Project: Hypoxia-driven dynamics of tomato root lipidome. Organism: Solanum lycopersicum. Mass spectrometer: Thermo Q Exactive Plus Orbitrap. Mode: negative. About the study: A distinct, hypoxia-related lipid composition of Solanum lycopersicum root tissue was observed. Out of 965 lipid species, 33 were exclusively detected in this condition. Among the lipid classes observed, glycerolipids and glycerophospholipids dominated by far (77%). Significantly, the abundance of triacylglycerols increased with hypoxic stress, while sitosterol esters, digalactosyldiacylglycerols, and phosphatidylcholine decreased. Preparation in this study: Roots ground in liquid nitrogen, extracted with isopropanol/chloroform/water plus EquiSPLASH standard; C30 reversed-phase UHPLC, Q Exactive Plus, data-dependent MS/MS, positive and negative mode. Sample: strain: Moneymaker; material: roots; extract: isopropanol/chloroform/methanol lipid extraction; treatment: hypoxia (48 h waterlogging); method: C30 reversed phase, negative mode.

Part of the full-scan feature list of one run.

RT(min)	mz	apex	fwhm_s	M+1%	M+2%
21.50	112.9808	1.6e5	7	-	-
21.51	100.9245	1.6e5	8	-	-
21.51	158.9897	1.0e5	15	-	-
21.51	137.0344	6.1e4	81	-	-
21.53	112.9801	1.6e5	9	-	-
21.54	118.9228	2.6e5	13	-	-
21.54	117.9349	5.2e5	10	-	-
21.54	258.9007	2.0e5	24	-	-
21.54	136.8904	1.0e5	12	-	-
21.54	146.9265	6.4e4	25	-	-
21.55	917.7131	9.8e4	14	27	-
21.56	142.9277	2.4e5	4	-	-
21.56	117.9177	1.9e5	27	-	-
21.56	160.9173	1.8e5	23	-	-
21.56	146.9206	1.3e5	14	-	-
21.56	113.0241	1.1e5	7	-	-
21.56	112.9457	1.7e5	10	-	-
21.56	527.4469	1.2e5	9	-	-
21.57	916.7098	1.4e5	15	-	-
21.57	727.6207	1.1e5	9	43	-
21.57	664.6227	8.1e4	9	49	-
21.57	810.5557	7.8e4	6	64	25
21.57	200.8581	7.7e4	15	-	-
21.58	112.9800	1.6e5	5	-	-
21.58	700.6021	6.8e4	8	44	34
21.59	134.8934	3.0e5	7	-	-
21.60	142.9277	2.6e5	3	-	-
21.60	113.0227	2.2e5	12	-	-
21.60	160.9781	8.4e4	17	-	-
21.61	145.9255	8.0e4	15	-	-
21.65	113.0235	1.8e5	5	-	-
21.65	112.9804	1.6e5	12	-	-
21.65	138.0184	1.4e5	27	-	-
21.67	898.6543	1.7e5	9	54	-
21.68	869.6512	1.0e5	8	61	-
21.68	728.6421	1.0e5	8	57	-
21.68	261.9141	9.1e4	22	-	-
21.71	677.5516	7.4e4	9	50	-
21.71	796.6287	6.7e4	10	44	-
21.72	881.6513	3.7e5	9	61	21
21.77	294.9502	7.2e4	16	-	-
21.78	138.0184	1.3e5	14	-	-
21.78	117.9349	4.2e5	2	-	-
21.78	103.0386	1.3e5	20	-	-
21.79	113.0230	2.0e5	4	-	-
21.79	112.9801	1.6e5	14	-	-
21.83	113.0235	1.8e5	3	-	-
21.83	854.6186	7.9e4	7	75	29
21.83	884.6376	7.0e4	15	57	-
21.85	112.9806	1.7e5	12	-	-
21.86	800.6174	1.9e5	8	51	15
21.86	740.6413	1.2e5	8	56	17
21.87	808.6284	1.7e5	8	54	18
21.88	112.9802	1.9e5	8	-	-
21.92	113.0219	1.4e5	2	-	-
21.93	158.9898	1.1e5	23	-	-
21.94	248.9602	3.8e5	18	-	-
21.94	116.9194	3.3e5	1	-	-
21.94	112.9883	2.0e5	175	-	-
21.94	146.9223	1.7e5	24	-	-
21.94	180.9722	8.7e4	48	-	-
21.95	112.9803	1.8e5	9	-	-
21.98	116.9195	4.1e5	4	-	-
21.98	149.9357	3.6e5	151	-	-
21.99	103.0386	1.2e5	36	-	-
22.00	138.0184	1.4e5	11	-	-
22.01	113.0232	2.3e5	3	-	-
22.01	112.9466	1.0e5	3	-	-
22.08	116.9195	5.5e5	5	-	-
22.09	112.9449	1.9e5	11	-	-
22.09	843.6356	6.3e4	7	-	-
22.11	895.6667	6.9e4	7	64	33
22.11	113.0226	2.1e5	4	-	-
22.12	826.6327	8.5e4	12	55	-
22.12	586.5285	7.9e4	9	21	-
22.14	585.5252	1.7e5	11	-	-
22.15	142.9278	2.7e5	13	-	-
22.15	100.9245	1.8e5	16	9	-
22.15	694.6355	1.4e5	7	55	-
22.15	158.9896	8.7e4	10	-	-
22.15	160.8915	6.4e4	24	-	-
22.17	224.8798	1.1e5	32	-	-
22.17	136.8904	1.0e5	9	-	-
22.17	930.7256	7.0e4	9	55	18
22.18	160.9173	1.8e5	18	-	-
22.18	190.8875	7.7e4	50	-	-
22.20	113.0228	2.3e5	7	-	-
22.20	220.8769	1.8e5	21	-	-
22.20	138.0184	1.4e5	8	-	-
22.20	221.8783	1.0e5	21	-	-
22.21	113.9875	5.5e5	8	-	-
22.21	134.8934	3.1e5	15	-	-
22.21	222.8777	2.8e5	22	-	-
22.21	117.9177	2.0e5	6	-	-
22.21	271.0160	1.9e5	22	6	-
22.21	219.8781	1.7e5	21	-	-
22.21	200.8581	1.3e5	9	-	-
22.21	668.6198	1.2e5	7	52	15
22.21	218.8774	1.0e5	22	-	-
22.21	160.9782	9.4e4	16	-	-
22.21	294.9502	9.0e4	18	-	-
22.21	159.8928	6.2e4	33	-	-
22.22	118.9228	2.8e5	12	-	-
22.22	258.9006	2.8e5	9	-	-
22.22	142.9278	2.8e5	6	-	-
22.22	216.8790	1.7e5	20	-	-
22.22	130.9277	1.4e5	14	-	-
22.22	146.9206	1.3e5	8	-	-
22.22	137.0232	9.4e4	279	-	-
22.22	134.9205	9.0e4	11	-	-
22.22	434.3719	7.1e4	18	-	-
22.22	187.8879	7.0e4	10	-	-
22.22	336.8555	7.0e4	9	-	-
22.22	259.9006	6.4e4	10	-	-
22.24	113.9248	3.4e5	18	-	-
22.24	133.9223	3.3e5	18	-	-
22.24	838.6299	2.7e5	8	56	18
22.24	792.6337	2.4e5	6	48	14
22.24	101.9323	1.9e5	16	7	-
22.24	213.9101	1.7e5	15	18	-
22.24	197.9624	1.1e5	38	-	-
22.24	210.9158	8.6e4	16	-	-
22.24	118.9351	8.4e4	15	-	-
22.25	724.6464	4.0e5	5	53	11
22.25	145.0494	2.3e5	91	-	-
22.28	112.9454	1.7e5	6	-	-
22.30	228.9053	1.2e5	26	-	-
22.31	113.0230	1.4e5	4	-	-
22.31	112.9462	7.8e4	4	-	-
22.33	145.0494	2.0e5	7	-	-
22.33	146.9223	1.4e5	21	-	-
22.40	898.6990	6.2e4	9	-	-
22.41	113.9875	2.3e5	1	-	-
22.42	883.6670	2.2e5	10	61	20
22.42	112.9804	6.5e4	6	-	-
22.44	132.9221	2.3e5	2	-	-
22.44	112.9447	7.0e4	2	-	-
22.47	113.0233	1.0e5	2	-	-
22.47	113.9875	2.7e5	3	-	-
22.47	112.9800	7.7e4	6	-	-
22.48	833.6424	1.2e5	8	-	-
22.49	132.9222	3.4e5	3	-	-
22.51	832.6393	4.2e5	8	-	-
22.51	113.0225	1.2e5	2	-	-
22.52	132.9222	4.9e5	2	-	-
22.52	100.9321	3.1e5	2	-	-
22.52	138.0184	1.1e5	4	-	-
22.52	112.9461	9.2e4	4	-	-
22.53	116.9194	1.7e5	4	-	-
22.53	113.0238	8.9e4	4	-	-
22.56	117.9349	2.3e5	3	-	-
22.56	112.9451	1.3e5	5	-	-
22.56	637.5567	8.8e4	12	55	-
22.58	712.6464	4.1e5	8	44	14
22.58	112.9799	1.3e5	8	-	-
22.58	113.0223	1.3e5	4	-	-
22.58	103.0386	1.1e5	12	-	-
22.61	780.6338	1.7e5	8	51	13
22.61	138.0184	1.3e5	6	-	-
22.63	113.0234	2.1e5	5	-	-
22.65	112.9803	1.6e5	9	-	-
22.65	112.9807	1.3e5	3	-	-
22.65	158.9897	9.2e4	13	-	-
22.66	113.0222	1.8e5	3	-	-
22.66	112.9443	1.2e5	4	-	-
22.69	142.9278	2.7e5	8	-	-
22.69	112.9799	1.7e5	6	-	-
22.70	793.6371	1.8e5	7	27	-
22.70	114.9884	1.4e5	12	-	-
22.73	792.6338	3.4e5	7	-	-
22.73	838.6235	1.7e5	8	61	22
22.74	149.9357	4.1e5	62	-	-
22.74	190.8875	1.1e5	22	-	-
22.74	871.6668	9.0e4	10	58	22
22.74	299.9191	6.2e4	24	-	-
22.74	158.9813	6.2e4	19	-	-
22.74	341.8572	6.2e4	25	-	-
22.75	156.9800	4.5e5	28	-	-
22.75	231.9313	1.8e5	31	-	-
22.75	158.9896	9.4e4	5	-	-
22.75	317.0058	7.2e4	25	-	-
22.75	260.9163	6.9e4	31	-	-
22.77	142.9278	3.3e5	18	-	-
22.77	117.9177	2.2e5	13	-	-
22.78	160.9173	2.2e5	24	-	-
22.78	433.3687	2.1e5	29	36	-
22.78	138.0184	1.6e5	28	-	-
22.78	134.9205	8.4e4	14	-	-
22.78	214.9087	6.3e4	24	-	-
22.79	113.0232	2.2e5	11	-	-
22.79	112.9443	1.3e5	8	-	-
22.79	136.8904	1.1e5	23	-	-
22.81	114.9327	2.5e5	25	-	-
22.81	145.9300	1.5e5	25	-	-
22.81	218.8774	1.3e5	22	-	-
22.81	156.8938	6.5e4	23	-	-
22.83	117.9273	5.5e5	25	9	6
22.83	213.9101	2.0e5	24	-	-
22.83	146.9206	1.3e5	22	-	-
22.84	117.9177	2.3e5	13	-	-
